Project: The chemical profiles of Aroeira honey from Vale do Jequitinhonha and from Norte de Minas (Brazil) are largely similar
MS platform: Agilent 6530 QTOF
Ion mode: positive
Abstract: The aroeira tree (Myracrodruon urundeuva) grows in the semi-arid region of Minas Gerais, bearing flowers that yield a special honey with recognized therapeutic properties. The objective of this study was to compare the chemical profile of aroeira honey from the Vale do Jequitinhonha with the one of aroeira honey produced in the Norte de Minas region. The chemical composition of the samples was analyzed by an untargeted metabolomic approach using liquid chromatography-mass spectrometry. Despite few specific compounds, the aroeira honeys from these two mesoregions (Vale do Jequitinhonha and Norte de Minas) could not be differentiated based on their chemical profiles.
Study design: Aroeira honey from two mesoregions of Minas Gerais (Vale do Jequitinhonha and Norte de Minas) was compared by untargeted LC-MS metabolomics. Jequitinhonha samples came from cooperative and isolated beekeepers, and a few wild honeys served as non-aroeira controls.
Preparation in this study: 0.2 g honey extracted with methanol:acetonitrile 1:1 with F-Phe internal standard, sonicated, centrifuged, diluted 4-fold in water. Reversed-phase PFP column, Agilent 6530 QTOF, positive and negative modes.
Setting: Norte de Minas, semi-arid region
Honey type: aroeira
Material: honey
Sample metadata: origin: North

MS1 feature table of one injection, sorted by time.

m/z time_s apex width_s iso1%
265.026 300 9.7e2 7 -
103.054 301 1.6e3 7 -
109.065 302 1.7e3 10 -
127.072 302 1.2e3 11 -
315.157 302 1.7e3 6 -
122.024 302 1.6e3 9 -
109.943 302 1.3e3 11 -
167.034 302 1.2e3 22 -
309.119 303 1.4e3 12 -
297.239 304 1.2e3 5 -
122.054 304 1.1e3 16 -
316.136 304 2.2e3 4 -
236.151 304 9.4e2 13 -
157.007 305 1.1e3 11 -
143.034 305 1.2e3 11 -
105.035 306 1.1e3 21 -
329.171 306 1.1e3 10 -
316.139 307 1.7e3 20 -
194.081 307 1.7e3 10 -
258.134 308 4.1e3 38 -
244.942 308 1.9e3 26 -
111.043 308 1.1e3 18 -
125.023 308 1.1e3 6 -
243.942 308 1.0e3 8 -
414.269 309 1.2e3 15 -
314.158 309 1.0e3 6 -
295.159 309 2.2e3 33 -
141.001 309 1.8e3 20 -
110.071 309 1.5e3 12 -
279.159 309 1.4e3 19 -
393.298 309 1.2e3 15 -
265.023 310 1.3e3 17 -
275.111 310 1.2e3 9 -
167.034 312 9.5e2 13 -
194.116 312 1.1e3 10 -
283.136 312 9.6e2 15 -
113.061 312 9.6e2 5 -
112.955 313 1.8e3 3 -
383.149 313 1.6e3 7 -
134.942 313 1.3e3 7 -
241.157 313 9.8e2 6 -
488.177 313 2.4e3 13 -
134.893 313 1.9e3 25 -
193.929 313 1.4e3 30 -
174.991 314 1.2e3 15 -
244.940 315 2.2e3 8 -
133.927 315 2.1e3 37 -
110.071 315 1.7e3 30 -
365.108 316 1.5e3 6 -
527.183 317 1.0e3 10 -
229.155 317 2.3e3 45 -
295.161 317 1.8e3 4 -
122.053 317 1.1e3 6 -
316.995 317 9.8e2 10 -
438.196 318 1.3e3 14 -
150.091 318 2.5e3 6 -
128.951 319 2.6e3 93 -
130.065 319 1.5e3 5 -
161.061 319 1.4e3 4 -
102.944 320 1.2e3 24 -
236.150 320 1.1e3 4 -
105.069 320 9.4e2 6 -
121.029 320 2.4e3 27 -
149.058 320 1.6e3 3 -
216.123 320 1.3e3 26 -
310.127 320 1.1e3 15 -
122.055 320 1.1e3 7 -
158.061 320 9.4e2 8 -
142.948 321 1.0e3 3 -
144.102 321 1.8e3 10 -
295.157 321 1.5e3 7 -
445.796 321 1.2e3 20 -
126.950 321 1.1e3 4 -
105.034 321 1.1e3 12 -
207.031 321 1.0e3 13 -
135.044 322 1.2e3 14 -
125.024 322 9.9e2 6 -
180.976 324 1.0e3 6 -
438.197 324 1.7e3 12 -
229.156 324 1.6e3 11 -
330.155 324 1.3e3 13 -
140.956 325 2.0e3 15 -
329.168 325 1.2e3 4 -
161.063 325 1.2e3 3 -
237.086 325 2.0e3 5 -
100.934 325 1.2e3 5 -
122.052 325 1.1e3 5 -
456.208 326 3.4e3 21 23
182.997 326 1.9e3 6 -
140.958 326 1.2e3 5 -
241.154 326 1.3e3 24 -
122.965 326 1.0e3 4 -
347.094 327 1.1e3 4 -
309.121 327 1.0e3 16 -
128.048 327 9.8e2 8 -
178.097 327 9.5e2 7 -
234.149 327 1.7e3 19 -
166.959 327 1.4e3 20 -
138.964 328 2.2e3 19 -
152.979 328 1.0e3 4 -
